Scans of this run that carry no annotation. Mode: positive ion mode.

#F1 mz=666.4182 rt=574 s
|Product m/z|INTENSITY (%)|
|:-:|:-:|
|117.0853|59|
|118.0919|42|
|144.0697|88|
|293.1552|60|
|331.1765|72|
|351.2111|53|
|377.2236|43|
|389.2320|81|
|389.7270|43|
|390.2392|61|
|399.8343|42|
|407.2014|58|
|409.2578|68|
|418.2306|59|
|425.2379|46|
|447.2627|62|
|465.2375|51|
|476.2693|100|
|477.2719|51|
|496.2934|41|
|505.3069|46|
|534.4224|44|
|549.3223|41|
|581.3220|40|
|644.0649|66|
|644.3951|91|
|649.3984|40|
|663.7280|47|

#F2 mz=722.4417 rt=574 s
|Product m/z|INTENSITY (%)|
|:-:|:-:|
|350.1922|3|
|351.1824|3|
|353.1794|3|
|363.1792|3|
|379.2111|3|
|396.2318|3|
|429.2601|3|
|435.2470|3|
|446.2714|3|
|446.7693|3|
|453.2717|3|
|461.7790|3|
|467.2717|2|
|477.2659|3|
|490.2757|3|
|497.2845|4|
|505.2909|4|
|519.8024|4|
|563.3460|3|
|597.3669|3|
|620.3813|3|
|673.7331|3|
|678.7014|3|
|697.3870|3|
|698.4420|3|
|711.4158|3|
|719.6685|2|
|722.4396|100|

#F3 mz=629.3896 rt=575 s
|Product m/z|INTENSITY (%)|
|:-:|:-:|
|79.0649|5|
|175.0895|4|
|179.1142|5|
|184.8845|5|
|245.8364|4|
|315.1802|4|
|319.1612|6|
|351.1974|5|
|361.1995|5|
|363.1743|6|
|366.2151|4|
|371.2169|5|
|375.2146|5|
|381.7221|4|
|389.2303|10|
|391.2166|5|
|417.7458|6|
|427.2458|4|
|432.2528|5|
|437.2661|4|
|475.2787|5|
|505.3155|6|
|511.8157|5|
|549.3301|4|
|567.3452|4|
|579.3383|4|
|627.8676|18|
|629.3878|100|

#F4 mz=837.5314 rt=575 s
|Product m/z|INTENSITY (%)|
|:-:|:-:|
|79.0490|2|
|87.0377|2|
|108.0811|2|
|115.0694|2|
|144.0697|3|
|157.1214|2|
|186.1254|2|
|233.1642|3|
|244.1648|2|
|248.1671|2|
|375.2151|2|
|380.2238|2|
|389.2314|3|
|429.2650|3|
|447.2686|2|
|476.2265|2|
|491.2979|4|
|505.3072|2|
|554.8511|2|
|563.3451|2|
|607.3888|3|
|621.3841|3|
|680.4349|2|
|723.4517|3|
|814.8433|4|
|815.8121|3|
|835.1265|2|
|837.5317|100|

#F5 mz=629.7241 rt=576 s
|Product m/z|INTENSITY (%)|
|:-:|:-:|
|117.0838|5|
|133.0829|4|
|157.1146|4|
|175.1253|4|
|197.1048|3|
|313.1850|4|
|331.1934|4|
|375.2129|3|
|389.2366|4|
|410.2305|4|
|428.1722|3|
|435.2451|3|
|447.2723|5|
|467.2861|3|
|491.2947|4|
|496.2959|3|
|497.8031|4|
|505.3045|4|
|506.3087|4|
|507.2957|3|
|564.8953|3|
|622.3970|4|
|627.8841|4|
|628.1207|5|
|629.7230|100|

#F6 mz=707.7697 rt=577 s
|Product m/z|INTENSITY (%)|
|:-:|:-:|
|108.0814|3|
|115.0710|3|
|147.0920|2|
|157.1134|2|
|177.1013|3|
|233.1683|3|
|338.1782|3|
|348.1900|2|
|353.1870|2|
|361.2021|6|
|389.7034|3|
|410.7410|3|
|417.2442|3|
|447.2478|2|
|454.2655|3|
|459.7749|2|
|505.8160|3|
|507.2897|3|
|521.3021|5|
|533.3195|2|
|570.8120|3|
|577.3401|3|
|582.8865|2|
|619.3560|3|
|667.4008|3|
|668.4213|2|
|707.7701|100|

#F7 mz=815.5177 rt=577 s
|Product m/z|INTENSITY (%)|
|:-:|:-:|
|115.0684|3|
|117.0843|4|
|135.0947|2|
|144.0654|2|
|162.9983|1|
|175.1227|2|
|176.1201|2|
|233.1685|2|
|284.7968|2|
|331.1962|3|
|373.2227|2|
|389.2303|3|
|390.2388|2|
|441.2234|2|
|447.2721|4|
|505.3072|3|
|506.3033|2|
|561.3337|2|
|563.3557|3|
|564.3396|2|
|603.3796|2|
|621.3835|2|
|644.8875|1|
|680.4250|2|
|758.8730|2|
|815.5208|100|

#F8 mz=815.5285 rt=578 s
|Product m/z|INTENSITY (%)|
|:-:|:-:|
|108.0812|2|
|117.0849|3|
|157.0997|1|
|157.1186|1|
|175.1264|4|
|186.1194|1|
|215.1602|1|
|233.1631|2|
|273.1761|1|
|331.1919|1|
|389.2400|1|
|447.2708|4|
|505.3278|2|
|545.3213|1|
|563.3624|3|
|564.3574|1|
|621.3981|1|
|622.3979|1|
|692.7672|1|
|737.4794|2|
|770.8083|3|
|771.1495|2|
|771.4692|2|
|795.5140|2|
|800.4766|1|
|813.1683|1|
|813.4473|1|
|815.5290|100|

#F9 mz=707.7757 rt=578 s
|Product m/z|INTENSITY (%)|
|:-:|:-:|
|115.0720|4|
|117.0855|2|
|133.0840|3|
|157.1200|3|
|175.1234|3|
|177.1017|3|
|186.1175|3|
|197.1098|3|
|351.2017|3|
|359.1882|3|
|389.2303|3|
|417.2493|3|
|429.2687|3|
|440.7580|2|
|446.7713|2|
|447.2647|3|
|460.2652|3|
|491.2976|3|
|526.8121|3|
|553.2966|2|
|561.3247|3|
|565.2991|3|
|581.3410|3|
|624.3878|2|
|667.3925|3|
|684.0858|3|
|704.7632|3|
|707.7756|100|

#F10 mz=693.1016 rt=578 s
|Product m/z|INTENSITY (%)|
|:-:|:-:|
|87.0432|3|
|108.0799|4|
|133.0811|3|
|184.8832|4|
|226.9482|3|
|261.1247|3|
|347.1859|3|
|374.2161|5|
|388.7263|3|
|391.2142|3|
|424.2572|3|
|424.7578|3|
|432.2559|3|
|446.2744|4|
|447.2701|4|
|461.2662|3|
|468.2765|3|
|477.2830|3|
|497.3032|3|
|507.2980|3|
|549.3390|3|
|593.3729|3|
|598.3691|3|
|599.8939|3|
|644.4119|3|
|649.3790|3|
|654.4242|3|
|693.1003|100|

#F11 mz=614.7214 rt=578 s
|Product m/z|INTENSITY (%)|
|:-:|:-:|
|87.0481|3|
|99.0739|3|
|255.1502|3|
|313.1879|5|
|389.2362|4|
|391.2084|4|
|405.2292|4|
|409.2564|4|
|419.2413|7|
|429.2618|3|
|445.2660|5|
|447.2802|5|
|460.2757|3|
|463.2672|4|
|468.7827|4|
|503.2927|3|
|504.3030|5|
|505.3162|4|
|506.3125|4|
|534.3124|3|
|536.3223|4|
|563.3456|4|
|579.3486|5|
|594.8584|3|
|614.7197|100|

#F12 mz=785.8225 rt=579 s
|Product m/z|INTENSITY (%)|
|:-:|:-:|
|115.0698|7|
|133.0854|5|
|144.0676|4|
|152.0655|5|
|166.0879|4|
|191.1286|5|
|289.1639|5|
|323.1837|5|
|339.2057|5|
|357.7252|4|
|381.2147|4|
|389.2260|5|
|453.7843|5|
|483.2901|7|
|484.7776|4|
|494.3221|4|
|564.3572|6|
|570.3383|5|
|606.8620|6|
|713.3956|4|
|731.7747|8|
|732.1267|7|
|736.7795|7|
|737.4458|6|
|739.7637|7|
|741.4415|5|
|754.4655|6|
|785.8224|100|

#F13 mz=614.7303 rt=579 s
|Product m/z|INTENSITY (%)|
|:-:|:-:|
|108.0814|4|
|117.0859|3|
|133.0816|3|
|137.1042|4|
|157.1200|3|
|191.1243|3|
|313.1921|3|
|328.1971|3|
|333.1765|3|
|347.1979|3|
|371.2253|3|
|379.2363|3|
|380.7354|3|
|389.2447|4|
|405.2401|3|
|409.2684|4|
|417.2531|5|
|447.2820|3|
|448.2902|3|
|504.3136|3|
|505.3224|6|
|511.7942|3|
|521.3086|2|
|564.3612|3|
|584.3995|3|
|590.9680|3|
|614.7294|100|

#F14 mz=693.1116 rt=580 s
|Product m/z|INTENSITY (%)|
|:-:|:-:|
|117.0878|3|
|133.0830|2|
|172.1033|3|
|175.1330|3|
|184.8816|3|
|221.1288|3|
|285.1697|4|
|313.1920|3|
|357.2200|3|
|389.2392|4|
|391.2169|3|
|403.2379|3|
|433.2672|3|
|447.2788|3|
|465.2716|2|
|496.8170|3|
|517.3001|2|
|535.3240|2|
|563.3623|2|
|568.3623|3|
|621.4119|3|
|623.3903|2|
|665.4221|2|
|693.1111|100|

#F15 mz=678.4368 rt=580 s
|Product m/z|INTENSITY (%)|
|:-:|:-:|
|80.9467|3|
|89.0559|3|
|111.0753|3|
|117.0889|4|
|177.1120|5|
|186.1135|4|
|233.1695|3|
|320.8558|3|
|333.1833|3|
|343.1915|4|
|395.2485|3|
|401.2447|3|
|410.2436|5|
|431.7609|4|
|446.2793|4|
|454.2616|3|
|465.2710|4|
|497.3001|3|
|511.3215|3|
|565.3371|3|
|579.3480|3|
|595.3452|4|
|675.4294|6|
|675.6631|6|
|675.7277|4|
|675.9046|4|
|676.1747|4|
|678.4362|100|

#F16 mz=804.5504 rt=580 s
|Product m/z|INTENSITY (%)|
|:-:|:-:|
|99.0784|39|
|108.0808|29|
|115.0723|42|
|117.0883|72|
|157.0962|36|
|175.1288|54|
|186.1179|40|
|233.1706|66|
|331.2018|64|
|332.2141|26|
|371.2329|38|
|389.2451|77|
|447.2844|100|
|448.2844|37|
|503.3019|34|
|505.3238|91|
|506.3237|32|
|561.3510|30|
|563.3649|74|
|621.4079|66|
|679.4480|79|
|680.4460|31|
|737.4830|55|
|756.8218|27|
|795.5223|45|
|800.5027|30|
|800.8535|29|
|801.5070|33|

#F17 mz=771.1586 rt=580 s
|Product m/z|INTENSITY (%)|
|:-:|:-:|
|117.0942|3|
|151.0829|4|
|173.0894|4|
|177.1067|4|
|217.1179|3|
|352.2027|3|
|363.1902|3|
|373.2243|3|
|389.2252|3|
|424.2839|4|
|433.2559|3|
|449.2625|3|
|469.2796|3|
|476.2895|3|
|498.8085|3|
|541.3181|3|
|556.3463|4|
|563.8410|2|
|567.3160|3|
|609.3664|3|
|688.1008|3|
|697.4202|2|
|717.8019|3|
|723.5417|3|
|759.5931|3|
|767.4857|5|
|769.4588|3|
|771.1581|100|

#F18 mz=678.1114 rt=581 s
|Product m/z|INTENSITY (%)|
|:-:|:-:|
|117.0894|4|
|133.0810|3|
|166.0979|3|
|216.1289|4|
|350.2179|5|
|361.2170|5|
|363.1979|3|
|373.2302|6|
|374.2191|3|
|375.2299|3|
|381.2369|4|
|388.2384|3|
|403.2370|3|
|405.2417|3|
|416.2514|3|
|419.2533|4|
|421.2318|4|
|425.2565|3|
|453.7720|6|
|477.2950|4|
|526.8254|4|
|540.3396|3|
|563.3799|5|
|570.3541|3|
|570.8528|4|
|651.4249|3|
|675.9294|4|
|678.1103|100|

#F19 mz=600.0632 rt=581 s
|Product m/z|INTENSITY (%)|
|:-:|:-:|
|90.9734|3|
|108.0851|4|
|111.0516|4|
|115.0745|5|
|175.1257|3|
|233.1735|3|
|313.1926|4|
|327.2244|3|
|331.2061|3|
|353.2228|3|
|389.2455|4|
|405.2427|5|
|424.7729|3|
|433.2674|4|
|447.2818|5|
|448.2810|3|
|454.7762|3|
|477.3002|6|
|482.3152|4|
|505.3364|4|
|512.0933|4|
|540.3554|3|
|563.3669|6|
|574.3873|3|
|593.3801|4|
|597.3809|3|
|598.4390|3|
|600.0613|100|

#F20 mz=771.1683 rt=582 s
|Product m/z|INTENSITY (%)|
|:-:|:-:|
|101.0617|4|
|115.0754|5|
|117.0880|6|
|144.0733|4|
|147.0449|5|
|184.8886|6|
|191.1231|4|
|195.1151|4|
|246.1442|4|
|338.1985|4|
|372.2130|4|
|373.2086|4|
|411.2348|4|
|449.2480|4|
|468.2902|5|
|475.3113|5|
|490.3093|6|
|521.3207|4|
|524.7579|5|
|537.4020|4|
|563.3933|4|
|563.8448|4|
|677.4043|4|
|695.4457|4|
|696.6415|4|
|745.3377|4|
|765.9335|4|
|771.1670|100|

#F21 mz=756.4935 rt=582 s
|Product m/z|INTENSITY (%)|
|:-:|:-:|
|166.0903|3|
|177.1146|3|
|301.1769|3|
|349.1826|4|
|352.2148|3|
|382.7290|4|
|403.2411|4|
|409.2699|4|
|418.7470|3|
|432.2608|4|
|440.2817|3|
|446.7822|3|
|447.2761|3|
|483.3018|4|
|483.8078|3|
|527.3293|3|
|535.3339|3|
|584.8735|3|
|609.3812|4|
|622.3992|3|
|623.3897|4|
|683.4246|3|
|703.4620|3|
|707.4853|4|
|751.0193|3|
|751.4742|4|
|754.4906|4|
|756.4926|100|

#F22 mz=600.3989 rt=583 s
|Product m/z|INTENSITY (%)|
|:-:|:-:|
|102.0917|3|
|117.0930|3|
|158.9640|2|
|161.1174|3|
|201.1290|3|
|273.1844|3|
|313.1911|2|
|331.2061|4|
|343.2123|3|
|371.2396|6|
|375.2322|3|
|379.2363|5|
|380.7472|3|
|389.2508|6|
|424.2733|3|
|429.2815|3|
|431.2729|3|
|445.9525|3|
|447.2943|3|
|453.2926|3|
|458.8102|3|
|477.3008|3|
|482.3020|3|
|483.8181|3|
|487.3226|3|
|496.8213|3|
|600.3988|100|

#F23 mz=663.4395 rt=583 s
|Product m/z|INTENSITY (%)|
|:-:|:-:|
|108.0847|4|
|117.0911|3|
|177.1093|3|
|191.1295|3|
|200.1238|3|
|305.1518|3|
|365.2092|4|
|371.2334|5|
|377.2131|3|
|388.2430|3|
|389.2488|7|
|395.2436|3|
|405.2484|4|
|421.2473|4|
|432.2839|3|
|439.7735|3|
|447.2905|4|
|463.2897|3|
|475.3069|3|
|477.2881|3|
|482.3151|4|
|487.3112|3|
|490.2982|4|
|518.3491|3|
|551.3337|3|
|591.8654|3|
|661.4456|4|
|663.4391|100|

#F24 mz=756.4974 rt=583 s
|Product m/z|INTENSITY (%)|
|:-:|:-:|
|99.0790|4|
|129.0736|3|
|133.0836|5|
|144.0771|3|
|175.1356|3|
|178.8901|3|
|233.1768|4|
|306.2084|3|
|339.6895|4|
|346.7903|5|
|389.2412|3|
|405.2442|3|
|435.2608|3|
|465.2622|3|
|490.3510|3|
|498.3060|3|
|505.3216|3|
|509.2954|3|
|527.8314|4|
|595.3601|3|
|604.4213|3|
|639.4138|3|
|680.7693|3|
|695.4672|5|
|696.4714|3|
|736.2185|3|
|754.2073|3|
|756.4984|100|

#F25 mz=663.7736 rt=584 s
|Product m/z|INTENSITY (%)|
|:-:|:-:|
|99.0811|3|
|108.0832|4|
|117.0910|4|
|331.2070|2|
|345.2077|2|
|373.2248|2|
|381.2414|3|
|390.2500|2|
|409.2698|2|
|410.2579|2|
|424.2711|2|
|433.2705|2|
|438.2928|2|
|447.2908|2|
|449.2745|2|
|489.3091|2|
|490.3134|2|
|490.8142|2|
|497.3222|2|
|551.3304|2|
|563.3738|2|
|595.3644|2|
|621.4238|3|
|631.6509|3|
|658.3730|2|
|661.4729|2|
|663.7734|100|

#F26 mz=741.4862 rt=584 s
|Product m/z|INTENSITY (%)|
|:-:|:-:|
|87.0435|3|
|115.0742|3|
|117.0928|3|
|175.1315|3|
|337.2090|2|
|359.2332|3|
|396.7439|3|
|405.2481|3|
|417.2583|3|
|421.2449|3|
|425.2615|2|
|432.2674|3|
|435.2589|3|
|437.7848|3|
|446.2815|4|
|454.7915|3|
|468.2990|3|
|477.3052|4|
|493.3006|3|
|505.3182|3|
|549.3413|3|
|568.3691|2|
|637.4147|3|
|667.4512|3|
|693.4517|2|
|693.8112|2|
|709.4630|2|
|741.4866|100|

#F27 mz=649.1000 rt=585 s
|Product m/z|INTENSITY (%)|
|:-:|:-:|
|89.0574|3|
|108.0856|7|
|117.0911|9|
|166.1221|3|
|233.1733|8|
|313.1981|6|
|317.1935|4|
|373.2349|5|
|388.2271|4|
|389.2468|4|
|409.2573|4|
|435.2391|3|
|447.2975|4|
|449.2653|5|
|491.3137|3|
|491.7828|3|
|493.2978|4|
|505.3238|4|
|517.8339|3|
|544.0286|4|
|594.3961|3|
|600.7273|3|
|631.6459|3|
|649.0969|100|

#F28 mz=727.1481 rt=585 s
|Product m/z|INTENSITY (%)|
|:-:|:-:|
|87.0435|4|
|89.0601|3|
|117.0896|7|
|158.0911|3|
|219.1329|4|
|221.1415|4|
|329.1842|3|
|361.2160|3|
|366.7229|3|
|410.2518|4|
|440.2531|3|
|449.2780|3|
|482.8087|3|
|483.3164|3|
|487.3166|4|
|507.3064|5|
|535.3430|3|
|579.3774|5|
|604.0353|3|
|653.3937|4|
|668.4170|3|
|678.7916|6|
|707.4658|4|
|707.8088|4|
|720.5844|5|
|724.4598|4|
|724.8080|3|
|727.1460|100|

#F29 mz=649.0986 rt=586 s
|Product m/z|INTENSITY (%)|
|:-:|:-:|
|87.0428|2|
|103.0723|3|
|108.0841|2|
|117.0901|2|
|133.0853|3|
|175.1309|4|
|233.1741|3|
|261.1290|2|
|313.1956|2|
|333.1840|2|
|389.2474|3|
|391.2316|3|
|410.2551|2|
|419.2491|4|
|438.2935|2|
|439.7774|2|
|447.2933|2|
|453.2784|3|
|468.2983|2|
|505.3254|2|
|549.3544|2|
|608.3921|2|
|609.4029|2|
|612.4039|3|
|623.3965|2|
|637.3939|2|
|647.4677|3|
|649.0960|100|

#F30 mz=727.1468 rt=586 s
|Product m/z|INTENSITY (%)|
|:-:|:-:|
|87.0435|3|
|117.0884|2|
|118.0947|2|
|133.0890|3|
|147.1009|2|
|173.1028|3|
|177.1117|2|
|300.1679|2|
|303.1752|2|
|347.2027|2|
|377.2130|2|
|396.7385|2|
|405.2422|2|
|410.2597|4|
|417.7565|2|
|425.2698|2|
|435.2589|3|
|468.2986|3|
|469.3018|2|
|491.3202|2|
|505.2935|3|
|526.3419|2|
|537.3173|2|
|651.4222|3|
|678.4474|2|
|678.7906|2|
|723.4828|3|
|727.1455|100|

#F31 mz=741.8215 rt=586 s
|Product m/z|INTENSITY (%)|
|:-:|:-:|
|89.0561|3|
|99.0807|4|
|117.0881|3|
|134.0948|3|
|177.1132|5|
|210.1147|5|
|303.6983|3|
|307.6839|3|
|313.1907|4|
|322.2015|3|
|395.7513|3|
|401.2436|4|
|403.2411|6|
|418.7562|4|
|421.2351|3|
|425.2662|3|
|435.2616|3|
|440.2608|3|
|454.2722|3|
|460.2806|3|
|490.3016|5|
|505.3160|3|
|563.8563|3|
|576.8808|3|
|586.8677|3|
|709.4815|4|
|723.4978|5|
|741.8213|100|

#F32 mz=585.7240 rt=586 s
|Product m/z|INTENSITY (%)|
|:-:|:-:|
|89.0582|5|
|102.9915|5|
|108.0853|5|
|157.1202|5|
|184.8874|4|
|255.0589|5|
|301.1455|4|
|344.2166|8|
|364.2272|5|
|375.2324|6|
|389.2019|5|
|419.2572|6|
|438.7858|5|
|447.2911|7|
|461.8084|5|
|490.3023|4|
|505.3373|6|
|511.9783|5|
|521.3000|5|
|545.8937|4|
|551.1036|6|
|563.3698|5|
|564.3616|6|
|577.3806|8|
|583.3926|6|
|585.7233|100|

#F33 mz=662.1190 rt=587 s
|Product m/z|INTENSITY (%)|
|:-:|:-:|
|117.0906|48|
|158.9621|69|
|175.1319|65|
|233.1761|53|
|284.8075|71|
|313.2000|89|
|319.1721|55|
|342.2177|58|
|380.2549|67|
|380.7457|82|
|389.2482|100|
|403.2400|77|
|432.2655|62|
|439.2866|50|
|447.2913|75|
|461.7864|65|
|487.3147|54|
|505.3291|60|
|519.3284|53|
|526.3447|53|
|549.3599|56|
|577.8588|70|
|620.8848|60|
|621.4142|66|
|649.4165|55|
|658.7632|100|
|659.1116|55|
|660.3939|62|

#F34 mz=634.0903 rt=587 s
|Product m/z|INTENSITY (%)|
|:-:|:-:|
|99.0790|4|
|108.0850|3|
|115.0745|4|
|117.0891|10|
|133.0846|3|
|143.0827|3|
|333.1848|4|
|347.2043|3|
|361.2239|3|
|375.2275|3|
|389.2491|6|
|402.2581|4|
|409.2469|3|
|416.2785|3|
|433.2776|5|
|438.2817|3|
|448.2639|3|
|487.3237|3|
|505.3333|3|
|507.3008|4|
|561.0131|3|
|621.4064|3|
|631.4064|7|
|631.6578|8|
|631.9121|12|
|632.1538|6|
|632.4076|8|
|634.0864|100|

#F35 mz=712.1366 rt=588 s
|Product m/z|INTENSITY (%)|
|:-:|:-:|
|115.0745|4|
|117.0921|4|
|175.1282|3|
|271.1539|2|
|337.2040|2|
|343.2086|3|
|381.2310|3|
|405.2377|3|
|410.2484|3|
|417.7647|3|
|421.2311|2|
|432.7675|3|
|439.2721|3|
|439.7831|2|
|447.2873|3|
|463.2858|4|
|475.3053|2|
|475.8053|3|
|490.3019|4|
|491.3042|3|
|497.8181|3|
|507.3176|2|
|569.3597|3|
|663.4431|3|
|663.7737|4|
|702.4431|2|
|709.7756|3|
|712.1355|100|

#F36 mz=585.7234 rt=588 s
|Product m/z|INTENSITY (%)|
|:-:|:-:|
|117.0885|8|
|131.0709|7|
|182.8978|5|
|184.8897|5|
|209.1291|5|
|242.8486|5|
|245.0998|5|
|255.0639|5|
|322.2085|5|
|344.2180|5|
|431.2635|6|
|474.9861|6|
|491.3281|7|
|505.3345|6|
|516.3414|6|
|535.3409|6|
|547.3993|5|
|581.0641|5|
|585.7237|100|

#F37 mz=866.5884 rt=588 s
|Product m/z|INTENSITY (%)|
|:-:|:-:|
|115.0766|3|
|117.0919|6|
|144.0904|3|
|165.0982|3|
|186.1230|3|
|233.1740|4|
|237.1635|3|
|373.2650|3|
|375.2269|3|
|389.2497|3|
|433.2743|6|
|447.3027|4|
|505.3228|4|
|549.3534|3|
|563.3816|4|
|621.4200|3|
|679.4697|3|
|686.7568|3|
|723.4733|4|
|725.5012|3|
|790.5139|3|
|806.1907|3|
|819.5573|3|
|819.8611|4|
|820.1955|5|
|839.5435|3|
|864.1907|5|
|866.5891|100|

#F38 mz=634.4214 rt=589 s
|Product m/z|INTENSITY (%)|
|:-:|:-:|
|157.1190|4|
|175.1321|3|
|313.1913|3|
|330.1945|3|
|351.2225|3|
|359.2112|3|
|371.2372|3|
|375.2336|2|
|380.2424|3|
|387.7392|2|
|389.2474|4|
|417.2614|3|
|433.2769|2|
|446.2846|3|
|447.2904|3|
|463.2840|3|
|503.3243|3|
|504.3220|5|
|505.3297|3|
|509.3083|2|
|511.3291|3|
|563.3669|3|
|591.8996|3|
|621.4051|7|
|631.4133|3|
|631.6462|4|
|632.1422|3|
|634.4204|100|

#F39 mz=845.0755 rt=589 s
|Product m/z|INTENSITY (%)|
|:-:|:-:|
|101.0963|2|
|117.0884|3|
|157.1191|1|
|175.1279|1|
|186.1219|3|
|233.1752|2|
|244.1627|2|
|371.2306|2|
|389.2435|3|
|447.2939|3|
|448.2928|3|
|503.3225|2|
|505.3326|4|
|506.3327|2|
|563.3692|2|
|564.3749|4|
|621.4229|4|
|679.4586|2|
|738.4907|3|
|739.4897|2|
|790.1797|4|
|790.5088|4|
|790.8632|3|
|795.5378|2|
|819.5266|2|
|842.5632|3|
|843.5677|5|
|845.0767|100|

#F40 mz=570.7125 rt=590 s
|Product m/z|INTENSITY (%)|
|:-:|:-:|
|87.0451|5|
|136.0652|6|
|227.1886|5|
|255.1565|7|
|287.1578|7|
|302.2062|6|
|342.2173|5|
|375.7223|4|
|380.2408|4|
|389.2459|7|
|390.2500|5|
|409.7649|5|
|438.2824|5|
|447.2870|8|
|448.2964|5|
|462.2898|6|
|505.3185|9|
|520.0237|6|
|543.6509|4|
|553.3629|5|
|563.3787|7|
|570.7136|100|

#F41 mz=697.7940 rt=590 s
|Product m/z|INTENSITY (%)|
|:-:|:-:|
|89.0573|2|
|99.0787|2|
|119.0819|2|
|172.1083|3|
|190.9007|2|
|313.1962|2|
|359.2114|3|
|374.2254|2|
|388.2329|4|
|405.2408|5|
|431.7733|2|
|446.2786|2|
|463.2792|3|
|475.2965|3|
|477.3077|2|
|497.3113|2|
|505.3320|2|
|519.3530|2|
|548.3626|2|
|580.3585|2|
|648.7599|3|
|649.0993|3|
|649.4274|2|
|651.4050|2|
|657.6763|3|
|679.4413|3|
|695.4528|4|
|697.7944|100|

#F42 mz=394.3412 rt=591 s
|Product m/z|INTENSITY (%)|
|:-:|:-:|
|106.0630|1|
|133.0884|1|
|134.0942|23|
|135.0982|1|
|158.9616|1|
|164.0852|1|
|165.8691|1|
|251.1596|1|
|322.2485|3|
|323.2548|4|
|324.2574|1|
|355.2467|1|
|394.3417|100|

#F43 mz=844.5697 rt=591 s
|Product m/z|INTENSITY (%)|
|:-:|:-:|
|117.0894|2|
|157.1052|1|
|157.1216|1|
|175.1328|1|
|186.1210|2|
|215.1448|1|
|233.1694|2|
|244.1600|1|
|331.2043|1|
|389.2421|2|
|445.2766|2|
|447.2854|2|
|505.3282|3|
|506.3283|2|
|563.3719|2|
|621.4072|2|
|679.4514|3|
|737.4883|1|
|790.1791|3|
|790.5080|4|
|790.8465|2|
|791.1713|2|
|791.5187|3|
|820.1819|1|
|841.5687|1|
|842.2334|1|
|842.5629|1|
|844.5692|100|

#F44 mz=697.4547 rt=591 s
|Product m/z|INTENSITY (%)|
|:-:|:-:|
|99.0782|2|
|115.0728|4|
|117.0933|2|
|157.1188|4|
|177.1114|2|
|190.8977|2|
|197.1120|2|
|232.1370|3|
|233.1707|2|
|359.7162|2|
|417.2593|2|
|431.2712|2|
|445.2704|3|
|446.2780|2|
|449.2752|2|
|453.2862|2|
|454.7718|4|
|460.7956|2|
|463.2729|2|
|477.2976|2|
|482.2943|2|
|491.3048|2|
|497.3095|2|
|497.8048|2|
|564.3690|2|
|657.4184|3|
|682.4339|2|
|697.4554|100|

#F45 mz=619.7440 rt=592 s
|Product m/z|INTENSITY (%)|
|:-:|:-:|
|115.0723|4|
|117.0876|4|
|371.9610|3|
|373.9560|3|
|389.2437|5|
|393.9694|4|
|395.2495|3|
|415.9673|5|
|419.2544|3|
|429.2721|3|
|429.7838|3|
|439.2858|3|
|447.2836|8|
|453.7850|4|
|455.9825|5|
|477.9888|3|
|487.3163|3|
|505.3244|3|
|511.3317|5|
|535.3323|3|
|540.0000|10|
|541.0070|3|
|558.0083|3|
|564.3640|3|
|616.6341|3|
|617.0412|3|
|619.7403|100|

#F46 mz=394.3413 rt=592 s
|Product m/z|INTENSITY (%)|
|:-:|:-:|
|96.9408|1|
|106.0595|1|
|108.0816|1|
|134.0949|14|
|135.0984|2|
|148.1147|1|
|158.9594|1|
|164.1071|1|
|164.1453|1|
|171.0811|1|
|186.1284|1|
|189.0937|1|
|206.1167|1|
|213.0379|1|
|215.1351|1|
|286.2202|1|
|305.0688|1|
|311.9053|1|
|315.6838|1|
|319.3146|1|
|321.8417|1|
|322.2494|4|
|323.2550|4|
|323.3521|1|
|375.0189|1|
|378.2055|1|
|379.3021|1|
|394.3412|100|

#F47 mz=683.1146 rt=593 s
|Product m/z|INTENSITY (%)|
|:-:|:-:|
|115.0736|2|
|133.0833|5|
|175.1331|3|
|186.1217|2|
|233.1700|3|
|313.1974|3|
|350.2109|2|
|359.2078|2|
|371.2365|2|
|377.2103|3|
|388.2321|2|
|405.2427|2|
|433.2706|3|
|438.2701|3|
|439.2652|3|
|447.2815|4|
|448.2893|4|
|453.2966|3|
|482.3114|2|
|504.3150|3|
|535.3461|3|
|621.4161|4|
|635.0865|2|
|663.4257|2|
|667.4240|2|
|679.6321|2|
|681.4064|2|
|683.1138|100|

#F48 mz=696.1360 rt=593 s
|Product m/z|INTENSITY (%)|
|:-:|:-:|
|99.0770|46|
|115.0737|43|
|117.0886|100|
|175.1258|64|
|186.1222|41|
|197.1110|43|
|216.1305|48|
|371.2402|57|
|373.7342|68|
|380.2426|69|
|389.2505|52|
|409.7602|46|
|425.2516|42|
|431.2644|59|
|447.2899|52|
|454.2745|73|
|490.3052|41|
|497.3236|52|
|512.8182|42|
|525.3397|44|
|563.3735|50|
|653.3989|42|
|663.4308|48|
|668.4017|44|
|679.4498|51|
|692.4465|55|
|693.1080|63|
|693.4738|58|

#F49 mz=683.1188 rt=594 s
|Product m/z|INTENSITY (%)|
|:-:|:-:|
|115.0732|1|
|117.0888|3|
|133.0838|3|
|175.1268|2|
|233.1761|1|
|321.1896|1|
|352.2091|2|
|379.2334|2|
|380.2461|2|
|380.7444|2|
|403.2373|1|
|419.2546|2|
|433.2774|2|
|447.2860|3|
|453.2787|1|
|461.2872|2|
|491.3063|2|
|497.3162|1|
|504.3195|1|
|519.3209|2|
|545.3501|2|
|549.3550|2|
|552.3328|1|
|593.3889|1|
|607.4013|1|
|621.8736|2|
|668.4237|2|
|683.1180|100|

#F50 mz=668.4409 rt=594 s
|Product m/z|INTENSITY (%)|
|:-:|:-:|
|87.0421|5|
|115.0722|2|
|117.0920|4|
|157.1193|5|
|172.1030|3|
|175.1327|3|
|176.1374|2|
|284.8130|3|
|361.2209|2|
|371.2337|3|
|389.2488|3|
|410.2558|2|
|412.9378|2|
|433.2656|2|
|439.2786|3|
|441.2737|2|
|453.2876|3|
|453.7932|2|
|477.3010|3|
|493.2821|3|
|551.3567|2|
|619.4072|3|
|623.4028|3|
|651.4206|2|
|652.4240|3|
|668.4391|100|

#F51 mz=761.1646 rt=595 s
|Product m/z|INTENSITY (%)|
|:-:|:-:|
|115.0731|4|
|133.0845|4|
|157.1201|3|
|173.0997|3|
|175.1399|3|
|239.1477|3|
|377.2121|2|
|411.2426|3|
|432.2694|2|
|446.2845|3|
|454.7952|2|
|461.2804|3|
|469.2830|4|
|490.8091|3|
|493.2995|3|
|506.3315|2|
|569.3718|3|
|582.3643|2|
|614.4005|2|
|697.4431|3|
|709.4595|3|
|712.4653|2|
|712.8052|4|
|736.4689|3|
|739.4724|2|
|740.4844|3|
|757.1232|2|
|761.1639|100|

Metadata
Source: Mus musculus
Instrument: maXis
Sample: treatment: HMO in drinking water; treatment stage: Treatment; time: day of treatment: d5; method: C18 reverse phase, positive ESI LC-MS/MS; material: feces
Accession: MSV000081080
